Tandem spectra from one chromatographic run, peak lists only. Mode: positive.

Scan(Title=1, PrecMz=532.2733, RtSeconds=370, Mz=np.array([196.110,197.117,198.120,210.127,211.134,212.135,440.282,441.289,484.271]), intensity=np.array([5,33,4,14,100,16,11,5,5]))

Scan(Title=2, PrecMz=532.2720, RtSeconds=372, Mz=np.array([196.110,197.118,210.127,211.134,212.139,440.273,484.269]), intensity=np.array([17,23,20,100,18,4,3]))

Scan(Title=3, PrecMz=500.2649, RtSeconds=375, Mz=np.array([146.060,147.065,178.086,197.120,198.089,212.107,213.113,214.115,256.139,288.160]), intensity=np.array([10,3,4,3,11,19,100,11,4,20]))

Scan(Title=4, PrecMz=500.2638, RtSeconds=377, Mz=np.array([146.057,178.087,197.077,198.088,211.136,212.109,213.114,214.116,288.161]), intensity=np.array([7,6,4,6,3,13,100,13,10]))

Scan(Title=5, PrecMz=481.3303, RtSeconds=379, Mz=np.array([107.085,123.113,149.013,150.114,176.022,184.067,187.166,192.101,196.111,197.119,198.121,202.092,202.935,208.142,211.132,213.170,241.125,244.044,256.128,260.983,264.861,269.191,274.074,294.087,339.268,341.041,344.103,353.079,353.293,355.223,383.943,391.068,425.123,467.239,478.299,481.329]), intensity=np.array([5,7,6,7,5,6,6,6,8,44,7,5,6,6,21,6,6,10,6,6,7,7,6,7,7,6,8,7,6,8,8,7,6,6,6,100]))

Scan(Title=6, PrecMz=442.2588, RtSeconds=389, Mz=np.array([121.099,135.119,159.115,196.112,197.118,198.122,201.162,210.127,211.133,212.139,283.179,317.158,427.239,442.257]), intensity=np.array([7,4,4,28,100,11,4,8,38,8,4,3,6,41]))

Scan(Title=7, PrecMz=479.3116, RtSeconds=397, Mz=np.array([97.100,120.979,133.133,135.115,149.122,159.122,165.104,165.137,191.121,196.112,196.149,197.118,197.182,199.927,203.142,205.105,213.156,223.021,229.125,270.005,300.304,311.782,317.248,335.872,337.138,339.285,343.216,352.013,353.061,372.205,373.966,423.340,461.370,477.319,479.313]), intensity=np.array([4,5,4,5,5,4,8,4,7,65,6,24,5,5,6,6,4,4,5,5,5,4,4,5,5,7,6,5,5,4,4,5,8,5,100]))

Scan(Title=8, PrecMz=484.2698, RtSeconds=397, Mz=np.array([183.103,196.112,197.118,198.121]), intensity=np.array([3,14,100,14]))

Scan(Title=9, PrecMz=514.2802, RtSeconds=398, Mz=np.array([197.121,211.101,212.104,213.109,226.122,227.128,228.132,288.157,514.283]), intensity=np.array([3,4,27,5,18,100,13,10,15]))

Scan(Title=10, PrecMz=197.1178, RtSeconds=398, Mz=np.array([86.039,106.064,115.053,117.069,133.109,136.090,144.908,150.066,152.095,154.076,155.084,166.075,168.094,180.082,181.086,182.094,183.095,189.095,194.988,195.103,197.119]), intensity=np.array([5,4,5,5,6,5,4,5,5,19,46,10,4,4,21,54,7,5,4,4,100]))

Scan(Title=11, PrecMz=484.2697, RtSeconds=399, Mz=np.array([183.102,196.112,197.118,198.121]), intensity=np.array([3,19,100,13]))

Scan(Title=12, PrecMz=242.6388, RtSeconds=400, Mz=np.array([93.075,118.042,119.074,128.050,131.048,131.072,146.060,149.007,154.076,155.081,156.085,166.074,167.087,168.076,169.089,170.097,175.064,176.070,177.076,178.082,181.088,182.094,183.102,184.102,188.066,194.059,195.104,196.110,197.119,198.120,199.104]), intensity=np.array([4,4,4,3,7,5,5,4,4,4,3,5,4,4,6,4,4,6,7,3,7,40,100,13,4,4,5,22,69,16,4]))

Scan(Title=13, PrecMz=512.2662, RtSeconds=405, Mz=np.array([183.080,184.086,185.087,197.123,224.105,225.114,226.115]), intensity=np.array([9,28,3,4,13,100,12]))

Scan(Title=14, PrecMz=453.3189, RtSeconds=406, Mz=np.array([105.072,111.079,115.033,119.084,135.111,149.102,160.116,163.113,171.121,183.115,195.061,197.125,198.144,199.147,207.174,213.145,217.130,222.084,245.186,247.219,261.098,268.083,299.144,316.207,340.294,353.039,355.175,362.983,399.328,405.093,407.414,409.060,450.261,450.343,451.349,453.316]), intensity=np.array([6,12,11,11,6,7,6,10,7,7,7,7,6,8,8,8,6,6,7,8,7,9,7,6,7,6,15,6,8,6,6,6,7,7,7,100]))

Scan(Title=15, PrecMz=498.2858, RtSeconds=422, Mz=np.array([196.112,197.118,198.121,210.127,211.134,212.138,498.285]), intensity=np.array([7,50,8,11,100,17,30]))

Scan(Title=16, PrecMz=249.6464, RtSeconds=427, Mz=np.array([146.060,155.084,177.077,182.098,195.103,196.112,197.118,198.122,210.130,211.133]), intensity=np.array([6,4,4,8,3,35,100,19,3,11]))

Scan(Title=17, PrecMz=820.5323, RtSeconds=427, Mz=np.array([210.129,211.133,212.137,498.282,499.296,519.260,520.266,521.270,522.270]), intensity=np.array([8,17,4,8,7,26,100,34,4]))

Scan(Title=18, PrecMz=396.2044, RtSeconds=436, Mz=np.array([131.001,142.998,145.014,149.011,158.996,169.029,170.994,173.012,174.990,176.986,177.004,179.003,185.011,187.024,189.006,189.034,191.001,191.022,201.041,203.021,203.058,215.058,217.055,271.084,271.120,284.091,286.087,289.096,297.104,298.106,351.158,353.174,369.170,371.188,373.190,373.230]), intensity=np.array([21,24,24,29,25,16,24,53,48,24,29,20,46,47,58,27,22,29,52,38,17,100,42,22,16,95,34,16,26,25,17,26,27,82,36,18]))

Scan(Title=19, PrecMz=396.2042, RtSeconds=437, Mz=np.array([116.984,131.000,142.997,145.017,167.035,173.010,174.991,177.005,185.011,187.005,187.026,189.006,191.024,199.027,199.062,201.041,203.025,203.056,205.018,215.060,217.055,229.074,271.084,271.115,273.087,284.091,285.098,286.086,287.077,289.092,298.106,369.175,371.189,373.185,373.230,391.199]), intensity=np.array([24,23,18,38,26,58,39,43,35,27,49,72,27,21,18,50,57,20,23,98,36,18,20,20,18,99,22,43,21,34,46,36,100,31,17,18]))

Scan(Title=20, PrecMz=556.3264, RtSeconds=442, Mz=np.array([124.041,144.085,149.137,171.118,172.046,185.037,193.052,196.110,197.118,198.121,210.126,211.134,212.141,213.121,240.880,291.896,294.305,296.177,299.144,305.994,308.192,309.089,313.126,329.106,374.878,403.001,415.094,437.233,444.918,454.275,466.337,467.752,541.323,553.288,554.325,556.329]), intensity=np.array([6,7,5,5,7,5,5,26,73,7,27,100,20,5,5,5,5,5,5,5,5,5,6,5,5,5,5,5,6,6,5,5,7,6,6,45]))

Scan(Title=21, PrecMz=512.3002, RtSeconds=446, Mz=np.array([184.072,196.111,197.118,198.122,204.100,210.129,211.134,212.134,238.162,239.164,512.301]), intensity=np.array([10,16,39,7,3,50,100,19,4,4,25]))

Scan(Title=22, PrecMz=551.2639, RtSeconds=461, Mz=np.array([115.005,133.013,144.051,169.049,192.994,197.105,209.084,211.132,217.163,243.936,250.982,259.046,260.039,263.153,290.251,292.154,320.964,330.765,332.905,383.176,405.142,420.190,422.043,429.255,432.194,462.243,463.266,478.244,494.255,495.259,515.280,533.247,535.269,536.272,548.884,551.263]), intensity=np.array([5,4,5,8,5,5,7,10,5,5,6,5,4,5,5,5,6,6,5,5,6,5,5,5,8,5,6,12,5,6,5,8,8,6,5,100]))

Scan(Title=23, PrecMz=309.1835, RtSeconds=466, Mz=np.array([148.076,195.098,196.112,197.119,198.121,199.122,210.130,211.134,212.135,229.112,236.880,238.148,249.099,264.122,265.133,266.138,296.151]), intensity=np.array([3,4,36,95,11,4,24,100,22,5,4,5,5,7,73,13,4]))

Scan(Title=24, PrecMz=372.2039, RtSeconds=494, Mz=np.array([95.084,115.963,116.972,130.999,132.104,133.973,134.992,139.003,140.984,145.013,147.114,148.962,149.012,154.014,156.980,157.015,158.992,161.006,165.021,166.986,167.038,170.995,173.005,174.988,177.007,177.043,185.010,186.998,189.009,190.999,191.029,203.021,211.100,213.042,347.197,367.196]), intensity=np.array([12,25,23,17,11,16,23,20,14,13,21,25,19,13,14,21,20,19,12,12,17,24,16,100,19,11,29,13,32,34,13,29,17,17,17,14]))

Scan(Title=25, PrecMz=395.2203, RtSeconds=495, Mz=np.array([116.983,130.999,134.992,139.008,143.000,145.016,148.960,151.007,153.022,156.980,157.016,158.994,161.011,167.036,169.027,170.994,172.988,173.011,174.990,176.983,177.005,181.052,185.009,187.024,189.005,191.005,193.026,199.027,201.020,203.020,209.085,213.043,307.131,349.190,367.197,369.196]), intensity=np.array([23,21,11,9,15,20,33,9,14,14,14,24,20,17,9,37,13,43,100,22,42,9,26,15,75,23,9,20,10,32,18,9,9,16,16,10]))

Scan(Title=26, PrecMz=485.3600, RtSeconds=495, Mz=np.array([132.097,140.065,140.116,142.938,151.147,162.016,164.015,183.099,184.948,187.006,187.037,193.984,197.119,204.108,205.039,211.131,225.090,254.903,255.220,256.240,289.092,302.105,309.803,331.213,357.285,399.247,421.311,445.269,465.328,469.346,483.340,485.358]), intensity=np.array([3,3,4,3,3,3,3,3,4,3,23,3,23,3,3,5,3,3,4,3,3,3,3,3,3,3,3,3,3,3,7,100]))

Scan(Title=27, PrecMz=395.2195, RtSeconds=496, Mz=np.array([116.984,128.987,131.000,143.000,145.014,148.963,149.010,150.957,152.997,157.016,158.971,158.995,161.013,162.988,163.029,167.039,170.996,173.012,174.990,175.996,176.986,177.004,181.050,184.985,185.010,187.003,187.024,189.005,191.001,191.023,195.067,199.024,203.020,209.082,349.190,367.198]), intensity=np.array([30,9,17,17,16,30,10,11,11,20,12,17,11,10,14,10,23,29,98,13,30,33,10,11,26,17,15,100,26,16,10,20,26,11,14,17]))

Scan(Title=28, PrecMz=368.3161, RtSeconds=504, Mz=np.array([93.079,94.065,96.080,98.060,101.060,109.084,110.057,111.042,112.076,122.058,122.097,123.044,126.093,128.071,129.061,140.070,141.052,158.084,166.990,174.981,178.056,217.894,240.267,241.274,249.158,251.084,278.283,290.284,291.291,306.318,322.306,339.217,342.106,350.306,368.319]), intensity=np.array([4,5,7,14,5,3,8,6,17,7,4,6,5,36,4,100,9,4,5,5,3,3,24,4,3,4,7,7,5,4,4,4,3,10,85]))

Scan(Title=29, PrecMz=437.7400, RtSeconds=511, Mz=np.array([210.129,211.134,212.137,235.097,236.102]), intensity=np.array([6,100,11,49,7]))

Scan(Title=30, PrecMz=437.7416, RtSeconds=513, Mz=np.array([210.127,211.133,212.136,234.092,235.097,236.100,237.104]), intensity=np.array([13,100,23,7,50,9,4]))

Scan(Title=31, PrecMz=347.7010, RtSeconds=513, Mz=np.array([94.943,118.065,134.102,151.072,179.081,193.166,196.111,197.117,198.122,202.065,210.128,211.135,212.106,212.130,227.042,236.907,239.118,254.142,274.793,312.160,328.220,339.161,340.191]), intensity=np.array([4,3,3,3,4,4,20,100,19,4,14,64,3,6,3,3,4,3,4,3,3,3,7]))

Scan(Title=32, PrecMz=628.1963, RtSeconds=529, Mz=np.array([167.056,207.036,223.063,224.066,225.045,227.037,228.032,267.001,267.993,268.981,281.052,282.045,285.011,285.892,286.008,287.006,297.082,299.063,300.061,301.063,303.022,319.208,341.024,342.016,355.071,356.076,357.068,358.072,359.026,360.025,371.102,372.101,373.083,392.270,429.089,626.415]), intensity=np.array([18,9,70,6,43,9,6,15,9,9,21,8,45,7,6,14,11,62,17,6,24,6,16,12,100,30,21,8,53,15,18,8,7,6,17,6]))

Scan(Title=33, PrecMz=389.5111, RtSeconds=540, Mz=np.array([116.978,127.958,133.941,144.968,149.023,150.022,207.064,246.797,279.044,311.943,315.812,344.844,387.240,387.281]), intensity=np.array([7,6,5,4,100,11,5,4,4,4,4,4,8,4]))

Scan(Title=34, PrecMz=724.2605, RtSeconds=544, Mz=np.array([627.162,667.198,669.204,683.232,684.236,685.234,686.230]), intensity=np.array([3,5,3,100,41,44,13]))

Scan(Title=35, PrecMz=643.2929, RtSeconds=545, Mz=np.array([101.065,123.043,143.082,194.040,230.018,233.055,233.966,235.048,251.201,266.992,280.113,304.880,310.313,327.156,365.142,369.790,385.737,403.704,420.746,471.027,560.169,623.316,643.286]), intensity=np.array([7,6,6,5,6,6,8,7,6,7,5,5,5,6,6,5,5,5,5,5,5,8,100]))

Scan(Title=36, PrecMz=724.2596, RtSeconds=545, Mz=np.array([101.070,197.117,208.924,211.132,215.023,256.015,284.815,321.990,377.062,385.222,393.018,399.069,424.720,425.160,429.282,449.115,458.771,522.652,523.253,665.573,667.192,669.180,669.231,677.561,683.231,684.241,685.169,685.231,686.234,687.243,702.242,722.230]), intensity=np.array([6,7,9,5,7,5,6,6,6,5,6,6,7,7,7,9,6,7,6,5,7,7,7,6,100,49,7,71,35,7,7,6]))

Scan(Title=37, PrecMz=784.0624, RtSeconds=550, Mz=np.array([116.079,117.092,140.064,159.137,175.136,233.175,234.209,270.699,291.210,295.286,312.288,313.206,314.199,331.211,371.236,372.246,387.233,389.250,415.278,429.276,447.293,450.235,505.332,506.336,513.214,524.508,540.155,563.376,564.378,621.415,622.414,623.370,678.483,679.461,737.491,740.506]), intensity=np.array([23,100,25,25,45,83,32,28,34,25,31,40,23,43,36,53,28,84,32,32,71,27,55,24,25,79,25,96,55,79,23,27,32,62,30,25]))

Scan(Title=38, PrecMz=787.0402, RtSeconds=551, Mz=np.array([117.096,133.090,152.053,186.128,211.133,213.999,246.101,255.153,265.844,284.810,298.232,313.205,327.033,340.271,390.262,405.209,416.279,447.298,448.294,487.325,505.328,507.532,524.508,542.822,563.385,592.982,619.493,620.401,621.415,679.469,680.461,703.975,737.508,738.498,785.512,787.041]), intensity=np.array([8,6,6,6,8,6,7,6,7,5,7,14,6,6,8,6,10,13,11,7,17,6,15,7,20,6,12,8,14,7,6,6,12,6,7,100]))

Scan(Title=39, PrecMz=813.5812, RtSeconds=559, Mz=np.array([117.093,175.126,186.122,195.096,197.121,217.196,233.170,259.996,267.116,291.223,308.261,313.198,314.200,331.206,349.263,354.291,367.270,389.252,390.254,439.138,447.294,448.292,483.299,505.333,506.359,545.377,563.379,564.382,579.012,621.419,622.425,679.445,680.474,737.521,795.562,796.540]), intensity=np.array([100,37,20,22,19,22,39,22,19,35,17,47,20,25,27,20,35,70,46,20,92,24,23,86,30,19,73,34,17,50,49,41,60,47,52,30]))

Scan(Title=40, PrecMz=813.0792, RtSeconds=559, Mz=np.array([99.082,117.091,157.125,175.135,184.067,184.889,212.066,255.162,275.954,313.194,331.199,331.232,332.218,354.224,389.255,392.899,440.023,447.296,466.337,504.320,505.328,506.362,552.540,562.371,563.305,563.374,564.380,619.400,621.412,622.429,658.477,679.462,737.507,795.542,796.558,809.059]), intensity=np.array([30,75,25,93,20,18,22,27,20,18,18,19,24,19,52,18,21,41,22,19,59,20,20,20,19,81,19,22,100,52,18,63,78,30,26,18]))

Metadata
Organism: Mus musculus
MS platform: impact
Method: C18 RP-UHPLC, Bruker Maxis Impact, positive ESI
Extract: methanol-water (1:1)
Material: caecum tissue
Health: healthy
Data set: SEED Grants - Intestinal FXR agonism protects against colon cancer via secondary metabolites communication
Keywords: SEED Grants, Mouse, GNPS, Metabolomics
MassIVE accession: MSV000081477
